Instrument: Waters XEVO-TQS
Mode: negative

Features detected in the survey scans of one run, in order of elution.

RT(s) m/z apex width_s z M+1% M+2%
8 112.872 3.8e6 10 - - -
10 169.932 2.4e6 24 - - -
10 209.316 2.3e6 8 - - -
14 336.615 1.0e6 20 - - -
14 282.828 9.2e5 14 - - -
14 282.764 9.2e5 18 - - -
18 273.671 1.4e6 22 - - -
18 273.543 1.2e6 16 - - -
20 399.172 1.4e6 14 - - -
20 254.717 1.3e6 22 - - -
22 156.804 1.8e6 12 - - -
22 208.803 1.7e6 10 - - -
22 462.943 1.3e6 20 - - -
24 469.026 2.5e6 18 - - -
24 134.646 1.5e6 14 - - -
24 234.610 1.4e6 20 - - -
24 238.708 9.0e5 14 - - -
27 183.252 4.1e6 24 - - -
27 234.866 2.0e6 57 - - -
27 283.404 1.5e6 24 - - -
27 234.674 1.4e6 16 - - -
27 292.433 1.4e6 16 - - -
27 68.682 1.3e6 12 - - -
27 386.878 1.2e6 12 - - -
27 468.449 1.1e6 12 - - -
29 59.395 4.8e6 10 - - -
29 168.331 3.8e6 16 - - -
29 283.212 2.2e6 18 - - -
29 293.073 2.1e6 20 - - -
29 292.689 2.1e6 35 - - -
29 68.874 1.7e6 16 - - -
29 202.848 1.5e6 18 - - -
29 418.572 1.5e6 24 - - -
29 311.002 1.4e6 18 - - -
29 62.085 1.0e6 14 - - -
29 98.847 8.4e5 16 - - -
31 169.612 4.8e6 10 - - -
31 183.316 4.3e6 14 - - -
31 119.404 3.7e6 14 - - -
31 183.188 3.7e6 39 - - -
31 169.804 3.0e6 33 - - -
31 174.735 2.9e6 18 - - -
31 169.868 2.6e6 10 - - -
31 512.819 2.5e6 20 - - -
31 512.691 2.5e6 16 - - -
31 132.533 2.2e6 10 - - -
31 263.298 2.1e6 39 - - -
31 116.843 1.8e6 10 - - -
31 175.312 1.6e6 16 - - -
31 217.000 1.2e6 16 - - -
31 189.272 8.5e5 18 - - -
33 113.384 2.7e6 8 - - -
33 310.746 2.6e6 18 - - -
33 255.101 2.4e6 43 - - -
33 170.317 2.3e6 16 - - -
33 156.676 1.9e6 20 - - -
33 262.593 1.7e6 57 - - -
33 448.665 1.4e6 14 - - -
33 134.710 1.4e6 24 - - -
33 94.812 1.4e6 18 - - -
33 61.765 1.3e6 18 - - -
33 157.189 1.1e6 22 - - -
33 255.549 1.1e6 24 - - -
33 341.161 9.3e5 18 - - -
33 339.176 9.0e5 18 - - -
33 286.990 8.9e5 10 - - -
35 154.563 3.8e6 12 - - -
35 163.528 3.8e6 14 - - -
35 154.883 3.2e6 53 - - -
35 233.457 1.9e6 16 - - -
35 132.789 1.9e6 39 - - -
35 234.802 1.8e6 47 - - -
35 283.276 1.8e6 33 - - -
35 132.661 1.7e6 20 - - -
35 134.838 1.7e6 18 - - -
35 154.371 1.4e6 12 - - -
35 132.725 1.2e6 18 - - -
35 217.256 1.2e6 24 - - -
35 208.675 1.2e6 24 - - -
35 287.118 1.1e6 41 - - -
37 513.075 2.7e6 49 - - -
37 513.267 2.0e6 16 - - -
37 208.739 1.8e6 12 - - -
37 188.760 1.6e6 24 - - -
37 134.967 1.3e6 27 - - -
37 235.314 1.2e6 18 - - -
37 291.088 1.2e6 22 - - -
37 220.394 8.6e5 18 - - -
39 175.248 2.1e6 35 - - -
39 195.228 1.0e6 18 - - -
41 174.479 1.6e6 10 - - -
41 311.258 1.4e6 39 - - -
41 283.020 1.0e6 12 - - -
43 218.601 2.8e6 18 - - -
43 512.755 2.5e6 27 - - -
43 263.170 2.4e6 27 - - -
43 232.625 2.0e6 61 - - -
43 196.893 1.2e6 20 - - -
43 188.824 1.0e6 16 - - -
45 335.014 1.7e6 47 - - -
45 235.186 1.7e6 55 - - -
45 337.255 1.3e6 16 - - -
45 202.784 1.1e6 33 - - -
45 396.867 1.0e6 8 - - -
47 174.799 2.1e6 27 - - -
49 233.265 2.9e6 12 - - -
49 512.947 2.7e6 27 - - -
49 213.606 2.5e6 33 - - -
49 292.817 2.2e6 39 - - -
49 283.468 2.1e6 12 - - -
49 175.120 1.8e6 20 - - -
49 134.454 1.6e6 22 - - -
49 202.976 1.4e6 27 - - -
49 346.668 1.3e6 20 - - -
49 238.836 1.2e6 22 - - -
51 169.548 4.5e6 12 - - -
51 183.316 3.0e6 14 - - -
51 163.400 2.8e6 20 - - -
51 213.542 2.8e6 16 - - -
51 154.499 2.6e6 39 - - -
51 234.994 2.5e6 14 - - -
51 513.011 1.8e6 41 - - -
51 235.378 1.8e6 16 - - -
51 208.867 1.8e6 29 - - -
51 513.139 1.7e6 47 - - -
51 513.203 1.7e6 16 - - -
51 255.485 1.6e6 35 - - -
51 235.122 1.6e6 63 - - -
51 209.060 1.2e6 12 - - -
51 255.742 1.2e6 16 - - -
51 287.054 1.0e6 31 - - -
53 163.336 4.8e6 18 - - -
53 113.000 4.6e6 18 - - -
53 172.622 4.5e6 20 - - -
53 113.128 4.2e6 18 - - -
53 119.404 4.0e6 14 - - -
53 154.627 3.9e6 10 - - -
53 336.935 2.9e6 10 - - -
53 155.331 2.7e6 10 - - -
53 173.519 1.8e6 12 - - -
53 311.130 1.8e6 33 - - -
53 310.810 1.7e6 31 - - -
53 336.871 1.6e6 33 - - -
53 512.883 1.6e6 24 - - -
53 337.127 1.4e6 14 - - -
53 175.312 1.2e6 10 - - -
53 245.368 8.6e5 10 - - -
53 189.336 7.3e5 8 - - -
55 219.562 4.3e6 10 - - -
55 154.691 4.0e6 16 - - -
55 154.563 3.8e6 14 - - -
55 113.256 3.7e6 16 - - -
55 235.250 3.1e6 16 - - -
55 59.395 3.1e6 18 - - -
55 154.435 2.8e6 39 - - -
55 135.031 2.2e6 14 - - -
55 233.521 1.9e6 12 - - -
55 334.694 1.8e6 14 - - -
55 170.381 1.8e6 12 - - -
55 135.095 1.8e6 10 - - -
55 234.674 1.8e6 31 - - -
55 234.610 1.6e6 37 - - -
55 311.386 9.8e5 20 - - -
57 154.819 4.9e6 10 - - -
57 172.558 4.1e6 20 - - -
57 170.125 3.8e6 12 - - -
57 213.478 3.7e6 24 - - -
57 168.267 3.2e6 14 - - -
57 172.430 3.0e6 18 - - -
57 162.440 3.0e6 33 - - -
57 208.611 2.2e6 27 - - -
57 386.942 2.1e6 29 - - -
57 386.814 2.0e6 24 - - -
57 118.380 1.9e6 20 - - -
57 513.395 1.5e6 14 - - -
57 255.806 1.5e6 24 - - -
57 69.130 1.5e6 12 - - -
57 216.872 1.5e6 18 - - -
57 216.680 1.4e6 16 - - -
57 262.529 1.4e6 33 - - -
57 202.848 1.2e6 18 - - -
57 336.615 1.1e6 18 - - -
57 292.497 1.0e6 16 - - -
59 172.366 2.3e6 10 - - -
59 255.165 1.8e6 39 - - -
59 113.384 1.8e6 12 - - -
59 209.188 1.8e6 33 - - -
59 465.056 1.7e6 12 - - -
59 209.316 1.5e6 24 - - -
59 94.684 1.3e6 14 - - -
59 398.916 1.3e6 24 - - -
59 134.967 1.2e6 10 - - -
59 68.682 1.1e6 16 - - -
61 233.393 2.0e6 24 - - -
61 255.421 1.9e6 53 - - -
61 235.058 1.8e6 71 - - -
61 397.059 1.7e6 37 - - -
61 283.404 1.1e6 12 - - -
61 116.779 1.1e6 22 - - -
61 116.587 9.3e5 16 - - -
63 154.755 3.6e6 47 - - -
63 233.073 3.4e6 43 - - -
63 449.049 1.6e6 18 - - -
63 194.651 1.3e6 12 - - -
65 169.740 3.6e6 29 - - -
65 293.009 1.6e6 22 - - -
65 218.537 1.4e6 22 - - -
65 254.653 1.3e6 12 - - -
65 132.725 9.9e5 18 - - -
67 494.956 1.8e6 27 - - -
69 208.803 2.0e6 14 - - -
69 263.554 1.5e6 18 - - -
69 188.824 1.0e6 16 - - -
71 155.139 4.9e6 18 - - -
71 155.011 4.0e6 18 - - -
71 263.234 2.6e6 37 - - -
71 175.184 2.3e6 57 - - -
71 155.395 1.9e6 14 - - -
71 334.758 1.5e6 14 - - -
71 175.120 1.4e6 20 - - -
73 232.753 4.3e6 22 - - -
73 113.320 4.0e6 12 - - -
73 233.201 3.7e6 24 - - -
73 119.404 3.6e6 12 - - -
73 95.132 3.0e6 12 - - -
73 195.164 2.3e6 18 - - -
73 135.095 2.0e6 12 - - -
73 283.148 1.8e6 18 - - -
73 245.176 1.8e6 31 - - -
73 292.945 1.8e6 33 - - -
73 113.384 1.8e6 16 - - -
73 292.881 1.7e6 55 - - -
73 208.932 1.6e6 24 - - -
73 195.228 1.6e6 16 - - -
73 293.137 1.6e6 41 - - -
73 209.252 1.5e6 39 - - -
73 293.073 1.4e6 20 - - -
73 117.163 1.4e6 10 - - -
73 117.035 1.3e6 18 - - -
73 196.764 1.2e6 10 - - -
75 155.075 4.8e6 18 - - -
75 173.326 4.3e6 14 - - -
75 173.391 4.0e6 10 - - -
75 174.735 3.1e6 18 - - -
75 334.822 2.3e6 14 - - -
75 134.518 1.9e6 12 - - -
75 174.607 1.8e6 29 - - -
75 397.187 1.7e6 18 - - -
75 117.099 1.7e6 18 - - -
75 174.671 1.6e6 31 - - -
75 94.748 1.5e6 33 - - -
75 68.938 1.3e6 18 - - -
75 175.312 1.2e6 10 - - -
75 495.020 1.2e6 27 - - -
75 180.755 1.1e6 16 - - -
75 177.105 1.0e6 14 - - -
77 169.548 4.9e6 16 - - -
77 154.499 3.6e6 16 - - -
77 169.612 2.6e6 37 - - -
77 173.455 2.4e6 10 - - -
77 512.883 1.8e6 8 - - -
77 116.715 1.8e6 20 - - -
77 95.196 1.7e6 33 - - -
77 495.212 1.6e6 14 - - -
77 134.902 1.6e6 12 - - -
77 170.253 1.6e6 12 - - -
77 283.276 1.5e6 27 - - -
77 293.201 1.4e6 24 - - -
77 273.671 1.1e6 24 - - -
80 172.750 4.7e6 16 - - -
80 172.494 4.7e6 12 - - -
80 155.203 3.9e6 20 - - -
80 233.329 3.6e6 8 - - -
80 154.627 3.0e6 12 - - -
80 194.779 2.9e6 22 - - -
80 263.042 2.9e6 47 - - -
80 58.370 2.6e6 12 - - -
80 512.627 2.6e6 14 - - -
80 512.755 2.4e6 14 - - -
80 396.995 1.8e6 20 - - -
80 194.971 1.4e6 27 - - -
80 495.148 1.1e6 22 - - -
80 174.223 1.1e6 14 - - -
82 175.055 2.3e6 39 - - -
82 68.810 1.8e6 14 - - -
82 513.395 1.6e6 20 - - -
82 208.675 1.5e6 20 - - -
86 124.208 4.7e6 14 - - -
86 123.695 4.5e6 18 - - -
86 127.282 4.4e6 16 - - -
86 290.960 4.1e6 10 - - -
86 254.909 3.4e6 24 - - -
86 123.503 2.4e6 8 - - -
86 291.024 2.1e6 12 - - -
86 254.973 1.6e6 59 - - -
88 123.631 5.0e6 14 - - -
88 127.153 4.5e6 10 - - -
88 123.951 4.2e6 20 - - -
88 124.079 4.0e6 12 - - -
88 126.513 3.4e6 8 - - -
88 124.272 3.2e6 14 - - -
90 156.804 3.1e6 10 - - -
90 156.868 2.8e6 10 - - -
90 156.740 2.4e6 18 - - -
90 334.886 1.8e6 37 - - -
90 262.529 1.4e6 10 - - -
92 218.729 4.6e6 45 - - -
92 242.871 3.6e6 12 - - -
92 243.127 3.3e6 12 - - -
92 124.336 3.2e6 10 - - -
92 216.616 2.8e6 14 - - -
92 216.936 2.7e6 16 - - -
92 262.977 2.6e6 51 - - -
92 280.843 2.6e6 10 - - -
92 216.872 2.2e6 20 - - -
92 209.124 2.1e6 14 - - -
92 280.715 1.8e6 22 - - -
92 208.996 1.6e6 27 - - -
94 150.721 4.9e6 12 - - -
94 279.434 4.8e6 16 - - -
94 377.402 4.7e6 8 - - -
94 279.178 4.7e6 12 - - -
94 377.210 4.6e6 16 - - -
94 377.082 4.3e6 14 - - -
94 376.698 4.3e6 12 - - -
94 113.192 4.2e6 39 - - -
94 262.913 4.2e6 29 - - -
94 279.306 4.2e6 14 - - -
94 262.785 4.2e6 24 - - -
94 243.255 4.2e6 16 - - -
94 146.046 4.0e6 18 - - -
94 377.594 3.6e6 10 - - -
94 278.538 3.5e6 10 - - -
94 217.128 3.5e6 16 - - -
94 243.191 3.5e6 6 - - -
94 145.021 3.4e6 6 - - -
94 135.351 3.3e6 8 - - -
94 150.785 3.2e6 12 - - -
94 217.000 3.2e6 16 - - -
94 146.174 3.1e6 22 - - -
94 216.680 3.1e6 22 - - -
94 281.035 3.1e6 14 - - -
94 145.853 2.8e6 16 - - -
94 280.971 2.7e6 16 - - -
94 280.779 2.7e6 20 - - -
94 219.690 2.6e6 31 - - -
94 156.996 2.4e6 14 - - -
94 150.528 2.3e6 10 - - -
94 145.213 2.1e6 12 - - -
94 539.261 2.0e6 14 - - -
94 255.037 1.9e6 47 - - -
96 219.562 4.9e6 16 - - -
96 219.434 4.9e6 29 - - -
96 279.114 4.5e6 12 - - -
96 145.725 4.4e6 14 - - -
96 134.390 4.2e6 10 - - -
96 215.399 4.2e6 10 - - -
96 216.744 4.1e6 12 - - -
96 169.612 4.1e6 14 - - -
96 278.730 4.1e6 14 - - -
96 146.238 4.0e6 18 - - -
96 145.789 3.9e6 12 - - -
96 279.242 3.8e6 16 - - -
96 145.918 3.8e6 18 - - -
96 150.977 3.7e6 18 - - -
96 113.128 3.6e6 31 - - -
96 216.808 3.6e6 33 - - -
96 145.982 3.5e6 18 - - -
96 151.169 3.5e6 12 - - -
96 377.466 3.5e6 10 - - -
96 183.445 3.3e6 24 - - -
96 146.110 3.2e6 20 - - -
96 62.277 3.1e6 8 - - -
96 145.661 3.1e6 18 - - -
96 217.320 3.0e6 14 - - -
96 217.256 2.9e6 16 - - -
96 154.115 2.9e6 14 - - -
96 133.173 2.8e6 14 - - -
96 217.064 2.7e6 24 - - -
96 153.730 2.6e6 14 - - -
96 146.494 2.6e6 12 - - -
96 217.384 2.6e6 22 - - -
96 170.189 2.6e6 33 - - -
96 154.243 2.5e6 10 - - -
96 151.361 2.5e6 16 - - -
96 144.893 2.5e6 18 - - -
96 256.318 2.5e6 22 - - -
96 217.192 2.2e6 12 - - -
96 145.533 2.2e6 16 - - -
96 280.907 2.1e6 29 - - -
96 145.277 1.9e6 14 - - -
96 156.612 1.9e6 22 - - -
96 145.085 1.8e6 14 - - -
96 194.843 1.7e6 75 - - -
96 283.020 1.6e6 35 - - -
96 144.637 1.6e6 16 - - -
98 183.124 4.9e6 22 - - -
98 135.287 4.7e6 14 - - -
98 61.765 4.6e6 12 - - -
98 61.573 4.5e6 8 - - -
